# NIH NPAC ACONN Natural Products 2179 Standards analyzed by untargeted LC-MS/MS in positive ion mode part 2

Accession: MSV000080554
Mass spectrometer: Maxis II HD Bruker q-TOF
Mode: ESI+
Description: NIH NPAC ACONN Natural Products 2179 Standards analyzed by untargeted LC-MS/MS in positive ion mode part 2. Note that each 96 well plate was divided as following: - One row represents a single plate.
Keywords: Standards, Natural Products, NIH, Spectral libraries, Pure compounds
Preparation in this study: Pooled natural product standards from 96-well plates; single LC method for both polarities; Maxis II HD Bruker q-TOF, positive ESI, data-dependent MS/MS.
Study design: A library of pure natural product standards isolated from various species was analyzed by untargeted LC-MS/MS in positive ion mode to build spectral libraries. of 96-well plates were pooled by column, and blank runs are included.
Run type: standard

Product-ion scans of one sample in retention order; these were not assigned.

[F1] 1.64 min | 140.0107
intense, above 50% of base peak: 78.9985	97.0071. moderate, 15-50%: 88.9925	99.0020	110.0077	118.0022	118.9955	127.9587. faint, below 15%: 109.0094	127.9996.

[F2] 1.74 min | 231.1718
intense, above 50% of base peak: 86.0943. moderate, 15-50%: 84.0804. faint, below 15%: 91.0551	95.0083	121.0673	133.0533	150.9456	152.0349	172.0937	181.0151.

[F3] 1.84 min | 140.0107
intense, above 50% of base peak: 97.0072. moderate, 15-50%: 88.9910	95.0330	99.0018	117.0131	124.9633	125.0044. faint, below 15%: 78.9916	119.0165	123.9951.

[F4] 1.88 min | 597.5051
intense, above 50% of base peak: 528.4956. moderate, 15-50%: 154.9876	451.4959	519.4913	528.9974	537.5030. faint, below 15%: 442.4830	507.4939	519.9945	529.4774.

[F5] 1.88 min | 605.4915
intense, above 50% of base peak: 152.9468	170.9572	545.4871. moderate, 15-50%: 155.9340	188.9672	545.9911	575.4885. faint, below 15%: 173.9466	536.4866	544.5015.

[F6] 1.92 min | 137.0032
intense, above 50% of base peak: 86.9931	95.0091	104.0135. moderate, 15-50%: 77.9879	86.0047	95.9983. faint, below 15%: 87.9908	97.0046	102.9552	116.0078.

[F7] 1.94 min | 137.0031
intense, above 50% of base peak: 86.9939	95.0084	95.9991	104.0148. moderate, 15-50%: 77.9862	97.0044. faint, below 15%: 77.0005	78.9854	85.9993	107.0005.

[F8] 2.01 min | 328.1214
intense, above 50% of base peak: 121.0661	254.0697	321.1156. moderate, 15-50%: 84.0441	103.0563	130.0494	213.0493	218.0506	236.0621	279.0975.

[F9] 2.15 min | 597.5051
intense, above 50% of base peak: 519.4937	528.4972. moderate, 15-50%: 172.9993	529.0061	529.5020. faint, below 15%: 154.9860	170.9570	472.4904	498.4917	507.4992.

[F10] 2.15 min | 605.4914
intense, above 50% of base peak: 170.9575	545.4905. moderate, 15-50%: 152.9480	155.9326	545.9889	575.4973. faint, below 15%: 173.9482	188.9670	536.4850	565.9703.

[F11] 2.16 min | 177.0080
intense, above 50% of base peak: 95.0093	104.0136. moderate, 15-50%: 86.0035	86.9965	96.0055	116.0065	117.0031	125.0122	147.0065. faint, below 15%: 105.0118.

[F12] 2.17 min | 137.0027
intense, above 50% of base peak: 86.9934	95.0077	95.9975. moderate, 15-50%: 86.0024	104.0123	116.0066. faint, below 15%: 76.9981	77.9888	78.0398	118.9471.

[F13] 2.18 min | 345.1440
intense, above 50% of base peak: 345.1451. moderate, 15-50%: 144.9477. faint, below 15%: 74.0358	105.0416	185.0825	199.0732	204.9679	206.9470	208.9508	285.0918.

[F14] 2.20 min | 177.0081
intense, above 50% of base peak: 95.0091. moderate, 15-50%: 86.0040	86.9945	96.0058	104.0147	105.0119	116.0052. faint, below 15%: 96.9995	146.0081	147.0064.

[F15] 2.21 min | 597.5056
intense, above 50% of base peak: 528.4957. moderate, 15-50%: 519.4911	520.0133	528.9996. faint, below 15%: 152.9478	154.9873	170.9577	451.4991	472.4939	538.0111.

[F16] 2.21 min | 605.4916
intense, above 50% of base peak: 152.9470	170.9577	545.4916. moderate, 15-50%: 155.9336	188.9681	247.9329	545.9907	546.4908	575.4919. faint, below 15%: 150.9533.

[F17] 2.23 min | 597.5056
intense, above 50% of base peak: 528.4976. moderate, 15-50%: 519.4885	537.5007. faint, below 15%: 136.9766	172.9933	250.9120	451.4928	498.4993	519.9824	565.9683.

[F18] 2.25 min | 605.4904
intense, above 50% of base peak: 170.9578	545.4868. moderate, 15-50%: 152.9479	155.9354	188.9672	545.9914	575.4915. faint, below 15%: 265.9506	321.9278	565.9597.

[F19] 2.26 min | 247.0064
intense, above 50% of base peak: 143.0117	159.0075	171.9049	186.9280	187.0012. moderate, 15-50%: 125.0004	143.9831	153.8941	168.9161	168.9920.

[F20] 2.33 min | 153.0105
intense, above 50% of base peak: 97.0079. moderate, 15-50%: 78.9962	123.0083	140.9800	141.0173. faint, below 15%: 109.0113	110.0199	118.0162	122.9676	139.0018.

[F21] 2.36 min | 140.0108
intense, above 50% of base peak: 97.0072. moderate, 15-50%: 88.9918	99.0015	124.9641	125.0006	125.9752. faint, below 15%: 80.9897	108.9673	110.0045	115.0160.

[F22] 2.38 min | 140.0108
intense, above 50% of base peak: 97.0071	99.0032. moderate, 15-50%: 78.9949	80.9934	88.9924	110.0074	124.9678. faint, below 15%: 86.9874	118.0153	136.9477.

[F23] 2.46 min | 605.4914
intense, above 50% of base peak: 152.9457	170.9572	545.4914. moderate, 15-50%: 155.9353	536.4821	545.9851. faint, below 15%: 168.9622	171.9566	188.9713	489.4767.

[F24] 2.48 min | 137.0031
intense, above 50% of base peak: 86.9927	95.0087	95.9981. moderate, 15-50%: 77.9882	86.0024	104.0133. faint, below 15%: 78.9922	105.0143	116.0035	125.0111.

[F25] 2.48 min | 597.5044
intense, above 50% of base peak: 528.4960. moderate, 15-50%: 519.4898	529.4983. faint, below 15%: 154.9829	451.4868	498.5049	507.4977	529.0074	537.4990	565.9708.

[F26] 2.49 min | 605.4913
intense, above 50% of base peak: 170.9570	545.4905. moderate, 15-50%: 152.9477	545.9933. faint, below 15%: 155.9328	247.9332	545.9551	546.4908	565.9678	575.4913.

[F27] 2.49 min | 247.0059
intense, above 50% of base peak: 159.0072	171.9049	186.9291	187.0018. moderate, 15-50%: 140.9967	143.0124	143.9836	153.8934	168.9178	168.9926.

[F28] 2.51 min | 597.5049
intense, above 50% of base peak: 528.4941. moderate, 15-50%: 136.9755	172.9970	507.5044	519.4943	528.9970. faint, below 15%: 154.9860	451.4946	519.9895	529.4946.

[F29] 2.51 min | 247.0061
intense, above 50% of base peak: 159.0067	186.9283	187.0024. moderate, 15-50%: 143.0120	143.9826	153.8942	168.9162	168.9914	171.9039	189.9148.

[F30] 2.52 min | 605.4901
intense, above 50% of base peak: 170.9576	545.4880. moderate, 15-50%: 152.9468	155.9326	188.9710	545.9858	565.9631	566.4815. faint, below 15%: 245.9409	575.4872.

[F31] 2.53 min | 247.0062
intense, above 50% of base peak: 143.0117	143.9832	159.0077	168.9175	168.9915	171.9055	186.9285	187.0018. moderate, 15-50%: 140.9963	153.8925.

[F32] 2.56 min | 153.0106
intense, above 50% of base peak: 78.9979	97.0081	110.0204. moderate, 15-50%: 104.9952	109.0110	118.0160	132.0137	139.0009	140.9795	141.0129.

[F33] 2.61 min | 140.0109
intense, above 50% of base peak: 97.0082	99.0029. moderate, 15-50%: 80.9921	122.9986	124.9650. faint, below 15%: 79.0259	88.9925	101.0054	104.0088	125.9775.

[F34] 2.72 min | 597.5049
intense, above 50% of base peak: 528.4969. moderate, 15-50%: 172.9965	519.4931	529.0049. faint, below 15%: 154.9872	433.9475	442.4889	498.4969	507.4994	565.9633.

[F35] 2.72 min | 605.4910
intense, above 50% of base peak: 152.9477	170.9572	545.4893. moderate, 15-50%: 137.9245	234.9881	511.1088	536.4927	545.9932	575.4910. faint, below 15%: 155.9316.

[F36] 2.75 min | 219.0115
intense, above 50% of base peak: 159.0080. moderate, 15-50%: 99.0023	143.9828. faint, below 15%: 97.0080	125.9720	140.9931	143.9509	145.9811	161.0058	179.0239.

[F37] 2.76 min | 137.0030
intense, above 50% of base peak: 86.9925	95.0089	95.9991	104.0141. moderate, 15-50%: 77.9866	116.0059. faint, below 15%: 76.9988	86.0028	87.9997	125.0125.

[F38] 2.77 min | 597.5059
intense, above 50% of base peak: 528.4972. moderate, 15-50%: 519.4984	529.0023	537.5042. faint, below 15%: 136.9738	154.9835	247.9337	451.4915	507.5040	565.9639.

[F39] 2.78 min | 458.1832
intense, above 50% of base peak: 223.0614. moderate, 15-50%: 205.0486. faint, below 15%: 162.0286	190.0239	193.0538	195.0673	199.0077	224.0687	397.2383	458.1814.

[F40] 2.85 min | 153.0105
intense, above 50% of base peak: 97.0070. moderate, 15-50%: 78.9951	101.0132	123.0087	140.9787	141.0164. faint, below 15%: 74.9310	79.0165	109.0122	141.9850.

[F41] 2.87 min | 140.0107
intense, above 50% of base peak: 78.9963	97.0056	99.0023. moderate, 15-50%: 76.9681	80.9953	89.9966	110.0095	124.9675	127.9719	136.9740.

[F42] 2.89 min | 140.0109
intense, above 50% of base peak: 78.9973	97.0072	99.0042. moderate, 15-50%: 118.0152	119.0133	124.9648. faint, below 15%: 101.9913	107.0062	108.9719	127.0663.

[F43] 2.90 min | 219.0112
intense, above 50% of base peak: 159.0073. moderate, 15-50%: 140.9953	143.9289	143.9825	219.0100. faint, below 15%: 99.0039	129.0074	134.9542	158.9560	200.9964.

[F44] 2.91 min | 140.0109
intense, above 50% of base peak: 97.0075. moderate, 15-50%: 80.9917	88.9893	96.9697	99.0027	124.9654	125.9631. faint, below 15%: 78.9945	110.0085	117.0151.

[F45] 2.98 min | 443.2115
intense, above 50% of base peak: 273.1892	301.1820	329.1747	347.1882. moderate, 15-50%: 171.1171	227.1805	229.1990	245.1824. faint, below 15%: 149.1348	365.1870.

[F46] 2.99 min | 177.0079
intense, above 50% of base peak: 95.0085. moderate, 15-50%: 86.0035	86.9986	96.0065	97.0054	104.0138	116.0066	117.0027. faint, below 15%: 125.0115	147.0071.

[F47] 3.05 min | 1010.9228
intense, above 50% of base peak: 225.1657	288.1287	297.1334	299.1306	353.1374	361.1331	515.2108	515.6982. moderate, 15-50%: 269.1539	317.1413.

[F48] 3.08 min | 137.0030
intense, above 50% of base peak: 86.9924	95.0083	95.9983. moderate, 15-50%: 86.0044	97.0025	104.0146. faint, below 15%: 76.9994	77.9867	116.0077	125.0117.

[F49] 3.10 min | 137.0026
intense, above 50% of base peak: 86.9934	95.0094	95.9984. moderate, 15-50%: 77.9870	86.0048	97.0028	104.0138. faint, below 15%: 76.9984	87.9987	116.0061.

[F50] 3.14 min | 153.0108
intense, above 50% of base peak: 78.9963	97.0069	101.0139	140.9810. moderate, 15-50%: 74.9308	110.0187	118.0183	141.0177	141.9876	143.9649.

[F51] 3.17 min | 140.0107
intense, above 50% of base peak: 78.9968	97.0068	99.0017	118.9938. moderate, 15-50%: 88.9545	93.9810	108.9672	113.0173	124.9655	125.0020.

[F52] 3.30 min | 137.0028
intense, above 50% of base peak: 86.9920	95.0100	95.9987	104.0143. moderate, 15-50%: 77.9869	86.0032. faint, below 15%: 78.9783	99.0052	115.8678	116.0035.

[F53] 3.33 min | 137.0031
intense, above 50% of base peak: 86.9931	95.0090	104.0132. moderate, 15-50%: 77.9870	86.0035	95.9984. faint, below 15%: 76.9990	97.0022	116.0049	125.0108.

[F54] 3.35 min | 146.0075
intense, above 50% of base peak: 72.9363	86.9912	90.9461	96.0001	104.0150	108.9605. moderate, 15-50%: 95.0077	97.0035	106.9263	116.0042.

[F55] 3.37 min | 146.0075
intense, above 50% of base peak: 95.0070	95.9971	134.9227. moderate, 15-50%: 86.9954	88.9697	90.9467	92.9508	105.0119	118.9039	134.9594.

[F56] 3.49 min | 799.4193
intense, above 50% of base peak: 799.4260. moderate, 15-50%: 561.2921	610.8260. faint, below 15%: 275.1407	299.1369	355.6837	356.1807	362.6928	398.2130	561.7932.

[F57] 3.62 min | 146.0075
intense, above 50% of base peak: 90.9476	95.0078	104.0153	108.9593	116.0048. moderate, 15-50%: 77.9871	86.0016	86.9940	88.0032	115.9859.

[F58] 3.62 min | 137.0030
intense, above 50% of base peak: 86.9932	95.0094	95.9987. moderate, 15-50%: 77.9871	104.0132. faint, below 15%: 78.9881	86.0004	87.0336	102.9515	116.0093.

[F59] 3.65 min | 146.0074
intense, above 50% of base peak: 72.9351	76.9981	86.0042	86.9904	89.9710	104.0128	118.9053	134.9195. moderate, 15-50%: 89.9396	116.0050.

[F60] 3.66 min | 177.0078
intense, above 50% of base peak: 95.0087	104.0140. moderate, 15-50%: 86.0036	96.0051	116.0074. faint, below 15%: 86.9986	97.0038	117.0053	125.0118	147.0070.

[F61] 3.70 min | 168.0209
intense, above 50% of base peak: 100.0008	101.9978	108.0167. moderate, 15-50%: 101.0046	102.9931	109.0077	111.0036	138.0179	138.9948. faint, below 15%: 120.9800.

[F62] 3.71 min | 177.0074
intense, above 50% of base peak: 95.0091. moderate, 15-50%: 86.0038	104.0135	116.0055	117.0015. faint, below 15%: 96.0067	97.0050	105.0121	118.0015	125.0126.

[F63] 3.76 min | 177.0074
intense, above 50% of base peak: 95.0083. moderate, 15-50%: 86.0031	96.0047	104.0135	116.0069	117.0026. faint, below 15%: 91.0549	96.9988	105.0118	125.0108.

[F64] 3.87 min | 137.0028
intense, above 50% of base peak: 77.9874	86.0017	86.9919	95.0090	96.0003. moderate, 15-50%: 104.0124. faint, below 15%: 84.9171	95.9834	116.0031	125.0114.

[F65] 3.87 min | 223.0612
intense, above 50% of base peak: 223.0623. moderate, 15-50%: 79.0189	93.0693	105.0450	122.0382	137.0226	150.0338	165.0536. faint, below 15%: 95.0476	155.0385.

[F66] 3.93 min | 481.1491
intense, above 50% of base peak: 285.0744	481.1488. faint, below 15%: 223.0605	224.0652	286.0768	417.0972	449.1237.

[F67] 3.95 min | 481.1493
intense, above 50% of base peak: 285.0748	481.1479. faint, below 15%: 223.0610	224.0636	286.0768	417.0905	449.1178.

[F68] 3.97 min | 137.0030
intense, above 50% of base peak: 86.9926	95.0080. moderate, 15-50%: 104.0124. faint, below 15%: 86.0042	87.9951	95.9981	109.9881	110.9535	120.0021	125.0096.

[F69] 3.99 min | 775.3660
intense, above 50% of base peak: 481.1493. moderate, 15-50%: 285.0737	317.2100	482.1555. faint, below 15%: 223.0612	224.0582	286.0789	318.2108	449.1134	483.1557.

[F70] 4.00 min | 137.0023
intense, above 50% of base peak: 95.0084	95.9994. moderate, 15-50%: 86.9918	95.0852	97.0025	104.0127	113.0077. faint, below 15%: 94.0656	105.0054	124.9937.

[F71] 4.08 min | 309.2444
intense, above 50% of base peak: 152.9455	170.9562	188.9670. moderate, 15-50%: 74.9303	95.0848	133.1023	136.9796	163.1108	207.1462	248.9719.

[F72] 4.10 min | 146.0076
intense, above 50% of base peak: 95.0094. moderate, 15-50%: 82.9564	86.0011	90.9454	96.9694	108.9577	115.9831	116.9083	134.9139	135.9202.

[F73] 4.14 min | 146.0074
intense, above 50% of base peak: 86.9906	95.0086	95.9980. moderate, 15-50%: 70.9499	86.0031	87.9932	90.9519	96.9986	104.0170	105.0697.

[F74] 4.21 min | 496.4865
intense, above 50% of base peak: 240.2327	496.4864. faint, below 15%: 95.0869	109.1009	183.1764	184.1782	241.2379	297.2884	298.2889	479.4656.

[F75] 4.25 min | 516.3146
intense, above 50% of base peak: 148.0415	175.1512	257.2271. moderate, 15-50%: 79.0211	119.0842	120.0445	145.1014	147.1165	159.1160	420.2906.

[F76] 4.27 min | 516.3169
intense, above 50% of base peak: 79.0194	119.0862	148.0399	257.2288	420.2918. moderate, 15-50%: 107.0868	120.0447	173.1309	175.1512	402.2818.

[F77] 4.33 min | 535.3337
intense, above 50% of base peak: 130.0660	535.3344. moderate, 15-50%: 120.0433	131.0693	247.0824	259.0879	260.0896	261.1019	262.1066	402.2884.

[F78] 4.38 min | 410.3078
intense, above 50% of base peak: 120.0436	257.2269	410.3096. moderate, 15-50%: 105.0688	109.1013	119.0852	133.1030	135.1185	201.1630	275.2385.

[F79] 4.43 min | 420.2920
intense, above 50% of base peak: 146.0603	420.2911. moderate, 15-50%: 147.0662. faint, below 15%: 91.0516	118.0643	119.0848	120.0425	156.0940	157.1034	171.1156.

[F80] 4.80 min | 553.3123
intense, above 50% of base peak: 251.0489	307.1112	363.1744	419.2382. moderate, 15-50%: 475.2983. faint, below 15%: 225.0425	252.0536	355.0701	364.1723	476.3034.

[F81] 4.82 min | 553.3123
intense, above 50% of base peak: 251.0468	307.1114	363.1737	419.2366. moderate, 15-50%: 420.2416	475.2970. faint, below 15%: 147.1166	252.0523	308.1129	364.1776.

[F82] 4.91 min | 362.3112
intense, above 50% of base peak: 284.2962. moderate, 15-50%: 79.0216. faint, below 15%: 88.0682	102.0925	116.1051	143.8136	232.9120	270.8893	285.2996	298.8815.

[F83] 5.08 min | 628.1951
intense, above 50% of base peak: 223.0639	225.0430	299.0621	355.0716. moderate, 15-50%: 73.0459	91.0565	167.0551	285.0092	356.0707	371.1032.

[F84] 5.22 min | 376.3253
intense, above 50% of base peak: 79.0203	298.3117. moderate, 15-50%: 299.3178. faint, below 15%: 80.0178	95.0519	96.0877	116.9818	169.0958	306.8763	306.9171.

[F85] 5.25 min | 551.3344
intense, above 50% of base peak: 249.0679	305.1332	361.1946	417.2565	473.3193. faint, below 15%: 147.1177	251.0454	298.3493	362.2010	418.2621.

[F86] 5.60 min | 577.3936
intense, above 50% of base peak: 79.0205. faint, below 15%: 80.0295	95.0849	109.1018	121.0967	123.1157	175.1559	201.1685	241.2049	439.3620.

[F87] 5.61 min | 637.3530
intense, above 50% of base peak: 175.9858	495.2759. moderate, 15-50%: 116.9737	496.2850	497.2737	555.3007	614.3362. faint, below 15%: 157.9746	449.2758	556.3046.

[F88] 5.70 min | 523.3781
intense, above 50% of base peak: 523.3784. faint, below 15%: 71.0834	270.3216	461.3146	491.3531	492.3578.

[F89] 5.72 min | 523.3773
intense, above 50% of base peak: 523.3784. faint, below 15%: 71.0862	81.0693	125.0200	161.1339	189.1644	269.9474	271.0580	477.3418	491.3525.

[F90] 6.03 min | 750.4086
intense, above 50% of base peak: 709.3831. moderate, 15-50%: 710.3864	711.3822. faint, below 15%: 331.1501	333.0686	693.3518	694.3566	695.3496	709.2840	712.3864.

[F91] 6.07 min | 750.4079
intense, above 50% of base peak: 709.3830. moderate, 15-50%: 710.3879	711.3801. faint, below 15%: 269.0968	331.1423	333.0672	693.3516	694.3521	695.3461	712.3799.

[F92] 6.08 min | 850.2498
intense, above 50% of base peak: 299.0622	355.0717	371.1004. moderate, 15-50%: 91.0560	167.0556	223.0641	225.0419	285.0114	359.0290	445.1183.

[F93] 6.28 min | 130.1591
intense, above 50% of base peak: 130.1614. moderate, 15-50%: 118.9653. faint, below 15%: 116.9741.

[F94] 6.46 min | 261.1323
intense, above 50% of base peak: 261.1332. moderate, 15-50%: 194.0144. faint, below 15%: 116.9710	154.9478	170.9926	182.9456	193.9748	202.9553	228.8924	246.9124.

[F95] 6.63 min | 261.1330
intense, above 50% of base peak: 261.1311. moderate, 15-50%: 170.9969. faint, below 15%: 92.9385	107.9504	116.9729	117.0700	133.0614	152.9855	154.9474	228.8876.

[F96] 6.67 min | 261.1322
intense, above 50% of base peak: 261.1319. faint, below 15%: 92.9452	105.0758	155.9982	156.9611	170.9971	174.0032	180.9777	184.9407	194.0101.

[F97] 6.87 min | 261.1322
intense, above 50% of base peak: 261.1308. faint, below 15%: 116.9719	122.9164	147.0698	154.9479	154.9719	161.0934	170.9951	178.9897	189.0094.

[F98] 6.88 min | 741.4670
intense, above 50% of base peak: 439.2062	495.2661	607.3953	663.4559. moderate, 15-50%: 383.1401	496.2704	551.3301	552.3302	608.3976	664.4575.

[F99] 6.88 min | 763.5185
intense, above 50% of base peak: 101.0704	102.1277. moderate, 15-50%: 685.4383. faint, below 15%: 90.9721	102.0747	103.1270	668.5646	686.4463	687.4451	763.5210.

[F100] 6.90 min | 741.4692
intense, above 50% of base peak: 439.2040	495.2661	551.3350	607.3931	663.4586. moderate, 15-50%: 383.1420	496.2708	552.3331	608.3959	664.4595.
